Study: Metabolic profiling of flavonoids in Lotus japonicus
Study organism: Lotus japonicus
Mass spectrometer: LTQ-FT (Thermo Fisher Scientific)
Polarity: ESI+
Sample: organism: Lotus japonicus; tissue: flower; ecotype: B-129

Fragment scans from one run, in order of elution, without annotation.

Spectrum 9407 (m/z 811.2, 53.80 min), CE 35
mass/charge,Int.
308.2,2
438.0,6
666.1,9
667.1,2
679.9,28
680.6,24
681.6,3
722.7,10
723.7,3
727.8,4
736.6,100
737.5,18
787.9,9
788.5,10
793.6,11
801.7,6

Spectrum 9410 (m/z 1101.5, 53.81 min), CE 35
mass/charge,Int.
339.3,5
485.3,13
486.3,10
504.3,6
514.3,3
536.3,3
607.4,10
608.4,3
632.4,4
647.3,22
648.4,7
665.3,100
666.2,25
745.3,5
834.3,4
859.4,4
874.6,2
891.3,3
892.3,13
988.6,2
1043.4,35
1044.5,6
1083.6,23
1084.7,9

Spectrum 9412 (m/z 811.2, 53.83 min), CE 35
mass/charge,Int.
308.3,2
438.0,6
439.2,3
666.1,10
667.0,2
679.9,23
680.6,22
681.4,3
722.7,11
723.5,2
727.7,2
728.6,2
736.6,100
737.6,23
788.1,17
789.0,4
793.6,7
801.7,5

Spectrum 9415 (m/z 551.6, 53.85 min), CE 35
mass/charge,Int.
180.2,2
183.2,3
185.1,6
210.1,20
211.1,10
243.1,8
324.3,100
325.3,23
380.8,3
389.8,8
390.4,4
412.2,7
422.3,4
438.4,35
439.2,7
446.4,3
461.9,3
470.2,3
471.3,2
485.5,6
486.4,5
495.1,45
495.8,5
500.0,7
536.3,3
537.3,4
542.5,11

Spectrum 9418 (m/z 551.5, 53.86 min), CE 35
mass/charge,Int.
180.1,2
183.3,3
185.1,5
210.2,16
211.2,8
243.1,6
310.2,2
324.3,100
325.4,19
389.7,7
390.4,7
412.3,4
422.2,4
437.6,6
438.4,25
446.6,4
470.1,2
471.1,3
485.5,5
486.4,3
494.8,19
495.5,19
499.8,3
500.5,5
536.3,3
542.6,10

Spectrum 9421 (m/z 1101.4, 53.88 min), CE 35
mass/charge,Int.
339.2,7
485.2,9
486.3,8
504.3,4
536.3,3
598.2,3
607.4,7
619.4,3
632.2,6
647.3,20
648.2,6
665.3,100
666.2,20
745.2,3
834.3,4
842.5,4
859.3,3
874.5,3
891.5,6
892.4,14
970.5,3
1043.4,36
1044.4,9
1083.6,19
1084.7,13

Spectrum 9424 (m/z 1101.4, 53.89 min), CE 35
mass/charge,Int.
339.2,4
485.3,13
486.2,9
504.2,4
514.2,3
536.1,2
598.3,3
607.3,9
632.4,5
647.3,19
648.2,6
665.3,100
666.2,13
745.3,3
833.7,2
834.4,5
859.3,4
891.3,4
892.3,14
970.4,2
971.4,2
988.4,4
1043.4,33
1044.5,3
1073.6,2
1083.5,22
1084.6,8

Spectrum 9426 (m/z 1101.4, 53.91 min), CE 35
mass/charge,Int.
339.3,5
391.2,3
485.3,13
486.3,8
504.3,4
514.3,3
536.2,3
598.4,3
607.3,9
632.4,4
647.3,22
648.4,3
665.3,100
666.2,7
745.4,4
834.4,4
859.4,4
891.5,7
892.4,13
970.4,2
988.4,3
1043.4,35
1083.5,22
1084.6,6

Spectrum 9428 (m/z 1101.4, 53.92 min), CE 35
mass/charge,Int.
339.4,5
391.3,2
485.2,13
486.2,10
504.2,6
536.3,3
598.4,2
607.3,7
632.3,5
647.2,18
648.3,6
665.3,100
666.3,31
745.5,5
834.4,4
859.3,3
874.3,2
891.5,5
892.3,13
893.7,3
1043.4,34
1044.5,8
1083.4,17
1084.5,9

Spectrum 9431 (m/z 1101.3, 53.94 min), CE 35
mass/charge,Int.
339.2,5
391.3,3
485.3,13
486.2,8
504.2,4
514.3,2
536.3,3
598.3,3
607.2,10
632.3,5
647.3,21
648.2,5
665.2,100
666.3,10
745.3,3
834.5,4
859.4,5
891.6,5
892.4,15
988.4,3
1043.4,43
1044.4,2
1083.5,24
1084.6,7

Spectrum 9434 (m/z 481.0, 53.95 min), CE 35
mass/charge,Int.
438.0,5
439.0,12
440.0,100
441.0,15
456.5,4
457.5,17
458.7,2

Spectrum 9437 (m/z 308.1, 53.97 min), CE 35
mass/charge,Int.
175.1,10
180.2,5
202.0,33
203.1,3
204.0,2
208.0,13
209.1,12
210.1,3
216.2,4
238.0,4
244.1,95
245.2,22
246.1,18
265.9,68
266.9,11
268.0,4
280.0,100
281.1,12
282.2,17

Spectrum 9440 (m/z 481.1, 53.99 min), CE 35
mass/charge,Int.
438.1,2
439.0,11
439.9,100
441.1,17
456.5,2
457.5,16

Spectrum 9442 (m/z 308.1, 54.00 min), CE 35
mass/charge,Int.
175.1,13
180.1,8
202.1,50
203.2,3
208.1,12
209.1,13
210.1,3
216.0,3
223.1,4
238.0,5
240.0,3
244.0,98
245.0,36
246.2,11
265.9,73
267.0,17
267.9,4
280.0,100
281.1,18
282.1,10

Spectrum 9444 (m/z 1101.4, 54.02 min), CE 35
mass/charge,Int.
339.2,6
485.3,14
486.3,10
504.3,5
514.2,3
536.3,3
598.3,2
607.3,11
632.3,5
647.3,21
648.4,7
665.2,100
666.4,21
745.3,4
834.4,5
859.5,3
891.6,5
892.4,13
893.4,2
970.5,3
988.4,3
1043.3,38
1044.5,4
1083.6,23
1084.7,10

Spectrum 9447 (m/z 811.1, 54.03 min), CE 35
mass/charge,Int.
308.2,3
438.0,8
609.4,2
666.0,11
666.9,3
679.9,27
680.5,20
681.6,5
722.7,12
727.6,4
728.6,2
736.6,100
737.5,18
763.9,2
788.1,15
788.9,4
792.9,3
793.6,2
801.8,5

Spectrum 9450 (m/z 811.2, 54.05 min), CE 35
mass/charge,Int.
308.3,2
438.1,7
456.1,3
532.0,2
555.4,2
666.0,12
667.0,3
671.7,3
679.8,27
680.5,23
681.5,4
722.8,11
723.7,2
727.7,6
728.4,3
736.6,100
737.5,20
788.1,22
789.2,9
793.1,4
793.7,4
801.8,10

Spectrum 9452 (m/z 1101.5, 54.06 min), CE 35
mass/charge,Int.
338.9,4
391.4,3
485.4,6
486.4,9
504.5,7
607.3,8
632.3,5
647.4,23
648.5,5
665.3,100
666.4,27
745.3,5
834.4,3
835.3,3
859.2,3
891.7,6
892.4,15
893.2,4
989.5,3
1043.4,34
1044.4,16
1083.4,16
1084.6,12

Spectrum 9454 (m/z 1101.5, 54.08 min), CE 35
mass/charge,Int.
339.2,4
391.4,3
485.4,14
486.3,9
504.3,4
514.3,2
536.3,3
598.4,3
607.3,10
632.3,4
647.3,22
648.4,4
665.3,100
666.3,13
745.4,3
834.3,4
859.4,5
891.2,4
892.3,14
988.5,3
1043.4,36
1044.5,3
1083.6,23
1084.6,6

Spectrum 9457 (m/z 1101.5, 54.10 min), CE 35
mass/charge,Int.
339.3,5
391.3,2
485.3,13
486.3,9
504.3,3
514.3,2
536.3,3
598.3,3
607.3,10
632.4,4
647.3,21
648.4,4
665.3,100
666.3,10
745.4,4
834.4,4
859.4,4
891.6,6
892.4,12
970.5,3
988.5,3
1043.4,35
1044.5,2
1083.6,24
1084.7,6

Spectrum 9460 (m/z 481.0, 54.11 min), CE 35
mass/charge,Int.
439.0,16
440.0,100
441.1,17
456.9,5
457.7,14

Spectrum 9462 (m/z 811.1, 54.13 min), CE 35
mass/charge,Int.
308.3,2
437.9,7
665.8,5
666.6,7
679.8,17
680.6,26
681.5,3
722.4,6
723.1,6
727.8,5
728.5,3
736.6,100
737.6,24
788.0,14
789.0,4
792.9,3
793.6,6
801.7,6

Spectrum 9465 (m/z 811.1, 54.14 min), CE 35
mass/charge,Int.
308.3,3
438.1,9
456.3,3
538.3,3
555.3,3
626.4,2
666.2,17
666.9,3
667.6,3
680.0,50
681.0,11
682.0,3
722.5,11
723.4,6
728.0,8
736.3,72
737.0,100
738.0,8
738.6,3
784.5,2
788.1,32
789.1,7
793.3,8
793.9,6
801.9,11
802.5,3

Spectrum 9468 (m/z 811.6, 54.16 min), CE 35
mass/charge,Int.
308.3,3
438.1,8
666.1,11
667.0,2
671.5,3
680.1,37
681.2,5
722.4,4
723.1,7
736.6,100
737.5,20
787.8,13
788.6,12
789.4,2
793.1,4
793.9,4
801.2,3
802.0,11

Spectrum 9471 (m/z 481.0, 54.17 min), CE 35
mass/charge,Int.
438.0,10
439.3,22
440.0,100
441.1,18
456.6,3
457.5,18

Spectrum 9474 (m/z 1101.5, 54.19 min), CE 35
mass/charge,Int.
339.3,5
357.3,3
391.3,2
485.3,12
486.3,11
504.3,4
536.2,2
598.3,3
607.2,8
608.3,3
632.4,4
647.3,21
648.3,6
665.2,100
666.4,23
745.4,4
834.4,5
859.3,4
891.4,3
892.4,16
971.6,3
988.5,3
989.5,2
1043.4,40
1044.5,5
1083.6,22
1084.6,9

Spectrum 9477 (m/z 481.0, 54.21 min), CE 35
mass/charge,Int.
438.1,2
439.0,12
440.0,100
441.1,15
456.9,6
457.6,12

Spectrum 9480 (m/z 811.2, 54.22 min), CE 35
mass/charge,Int.
308.2,3
438.1,5
666.1,9
667.0,3
680.1,43
681.1,10
722.6,11
723.5,2
727.5,3
728.2,4
736.6,100
737.6,23
787.9,10
788.6,10
793.2,8
794.1,5
801.4,2
802.0,5

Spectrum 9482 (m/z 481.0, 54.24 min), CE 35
mass/charge,Int.
438.0,5
439.3,23
440.0,100
440.9,19
456.6,4
457.5,17
458.6,3

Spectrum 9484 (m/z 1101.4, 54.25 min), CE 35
mass/charge,Int.
339.2,4
357.3,5
485.4,14
486.3,9
504.2,3
514.4,4
536.3,4
580.3,3
598.4,3
607.4,11
608.3,3
647.4,20
648.3,5
665.3,100
666.4,24
745.3,4
834.3,5
835.4,2
841.6,5
874.4,4
875.6,3
892.2,24
893.5,3
970.2,4
988.5,4
989.2,2
1043.3,39
1044.5,17
1073.4,4
1083.5,19
1084.5,13
